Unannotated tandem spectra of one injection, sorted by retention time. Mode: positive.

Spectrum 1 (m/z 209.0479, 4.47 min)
	57.0705  30
	81.0702  29
	83.0860  26
	95.0860  45
	107.0858  45
	130.8447  28
	135.9714  26
	153.1266  28
	154.8975  31
	203.9375  100

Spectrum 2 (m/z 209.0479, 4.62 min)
	67.0547  85
	69.0599  40
	81.0702  69
	93.0706  42
	95.0855  52
	203.9377  100

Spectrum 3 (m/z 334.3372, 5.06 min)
	58.0657  30
	59.0691  9
	91.0546  47
	92.0579  42
	93.0612  8
	240.2683  3
	241.2715  18
	242.2748  20
	334.3371  100

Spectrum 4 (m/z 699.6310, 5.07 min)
	58.0658  12
	91.0546  30
	240.2684  19
	332.3307  100

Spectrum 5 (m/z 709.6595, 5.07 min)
	58.0658  13
	91.0546  32
	240.2684  20
	332.3307  100

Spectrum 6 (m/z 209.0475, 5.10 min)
	67.0547  46
	69.0704  92
	81.0704  64
	83.0859  100
	93.0704  53
	95.0857  94
	97.1013  42
	109.1014  70
	121.1013  74
	135.1170  68
	149.1321  53
	191.1790  85
	203.9377  84
	209.0462  36

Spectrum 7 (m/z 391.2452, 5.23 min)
	74.0968  19
	185.0834  6
	221.8223  21
	303.3398  6
	391.2451  100

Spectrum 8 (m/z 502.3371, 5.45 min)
	57.0706  12
	74.0970  100
	202.0853  4
	218.8907  21
	303.3373  6
	458.8119  5
	459.2461  7

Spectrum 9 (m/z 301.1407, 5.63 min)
	73.0035  4
	92.9218  4
	156.8387  4
	165.9788  15
	165.9922  3
	220.0556  13
	301.1410  100

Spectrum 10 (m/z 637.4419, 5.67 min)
	184.0734  16
	218.2009  12
	218.2265  4
	303.3337  5
	341.2058  100

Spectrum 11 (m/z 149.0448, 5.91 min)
	65.0390  38
	73.0473  34
	81.0703  30
	91.0575  58
	93.0370  31
	93.0701  56
	107.0856  46
	121.0285  100
	149.0446  28

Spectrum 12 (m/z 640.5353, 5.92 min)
	57.0707  13
	74.0969  100
	89.0601  4

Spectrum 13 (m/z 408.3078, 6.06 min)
	81.0190  100
	94.0268  36
	108.0420  9
	136.0729  12
	150.0883  8
	164.1043  12
	178.1200  13
	188.9295  5
	206.1504  7
	221.1740  6
	236.1616  6
	250.1779  41
	266.1732  6
	303.3218  7

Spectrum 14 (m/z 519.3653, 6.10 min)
	78.0406  2
	133.9150  2
	167.0551  2
	234.7317  2
	409.9341  2
	483.3379  2
	501.3506  11
	519.3650  100

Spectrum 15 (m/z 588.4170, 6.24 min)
	57.0705  12
	74.0969  100
	347.1412  7
	403.2024  13
	459.2625  5

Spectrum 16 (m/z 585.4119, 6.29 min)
	57.0706  2
	65.0442  4
	65.0475  2
	74.0969  14
	75.1007  2
	269.0003  2
	303.3178  3
	558.7036  2
	585.4119  100

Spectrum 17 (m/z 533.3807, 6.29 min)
	74.0968  8
	114.0187  6
	122.9723  5
	192.2042  6
	195.0995  14
	302.2245  6
	313.6631  6
	398.2657  6
	533.3799  100

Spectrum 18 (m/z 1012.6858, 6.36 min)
	74.0970  100
	172.1651  4
	303.3086  6
	303.3415  8
	335.2162  5
	349.1972  7
	396.8980  5
	686.4637  10
	699.4393  10
	700.4423  19
	729.6434  5
	1012.6779  85

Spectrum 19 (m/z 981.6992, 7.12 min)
	140.9641  6
	141.8869  5
	152.1745  5
	218.0477  34
	218.0733  12
	265.1038  6
	295.2186  7
	303.3200  10
	335.2174  28
	569.5737  6
	669.4700  27
	685.4565  11
	981.6970  100

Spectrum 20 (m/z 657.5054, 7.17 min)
	51.0412  4
	74.0967  11
	303.3183  12
	403.2525  4
	420.4501  4
	657.5088  100

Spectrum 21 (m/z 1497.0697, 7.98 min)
	124.9997  9
	146.9817  100
	184.0732  81
	303.3090  11
	303.3508  6
	575.5004  15
	576.5059  9
	597.4848  50
	598.4879  40
	721.4742  33
	722.4773  29
	760.4801  6
	780.5493  28
	781.5536  34

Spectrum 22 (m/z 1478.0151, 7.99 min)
	120.9662  76
	164.0082  100
	167.9795  20
	184.0733  40
	303.3283  14
	575.5004  15
	597.4842  35
	599.5020  22
	621.4827  42
	719.4590  22
	738.4999  23
	760.4851  31
	761.4896  32
	762.4982  40

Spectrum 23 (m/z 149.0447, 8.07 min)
	73.0473  67
	75.0264  38
	91.0579  100
	93.0369  53
	121.0288  39
	136.8574  23
	144.0428  27
	149.0448  96

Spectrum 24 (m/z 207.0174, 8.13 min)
	115.9642  100
	116.9719  9
	133.9746  55
	156.9908  4
	165.1133  5
	165.9910  4
	179.0598  7
	184.0015  16

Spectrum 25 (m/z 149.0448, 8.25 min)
	73.0472  36
	75.0262  25
	91.0580  100
	93.0367  47
	101.8802  12
	121.0284  47
	121.9653  15
	149.0446  67

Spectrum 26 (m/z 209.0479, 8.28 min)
	67.0869  10
	117.9600  37
	127.1102  12
	135.9699  19
	185.9288  24
	203.9382  100
	209.0470  23

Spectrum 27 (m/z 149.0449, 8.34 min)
	52.0282  15
	73.0472  34
	75.0265  40
	79.1054  15
	91.0578  100
	93.0369  58
	93.0704  18
	107.9057  23
	108.9389  15
	113.9632  16
	121.0287  37
	121.9655  19
	149.0445  76

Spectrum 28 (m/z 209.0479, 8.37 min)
	96.1299  5
	154.0280  22
	185.9269  21
	186.9341  9
	203.9383  100
	209.0474  11

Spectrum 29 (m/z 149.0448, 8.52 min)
	73.0472  41
	75.0262  22
	79.9494  11
	91.0578  100
	93.0372  46
	107.9062  16
	115.9701  30
	116.9659  13
	121.0284  33
	131.9745  11
	149.0446  62

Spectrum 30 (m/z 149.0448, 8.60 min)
	73.0472  51
	75.0267  32
	79.9494  21
	91.0578  100
	93.0369  72
	107.9066  15
	115.9700  47
	121.0286  56
	138.9864  24
	143.9268  16
	149.0446  78

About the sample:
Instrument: Q Exactive HF
Study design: Non-targeted metabolomics of extracts from Streptomyces isolates, intended for natural product discovery in a teaching class. Extracts of several isolates are compared with a media blank and a QC mix.
Run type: medium control
Data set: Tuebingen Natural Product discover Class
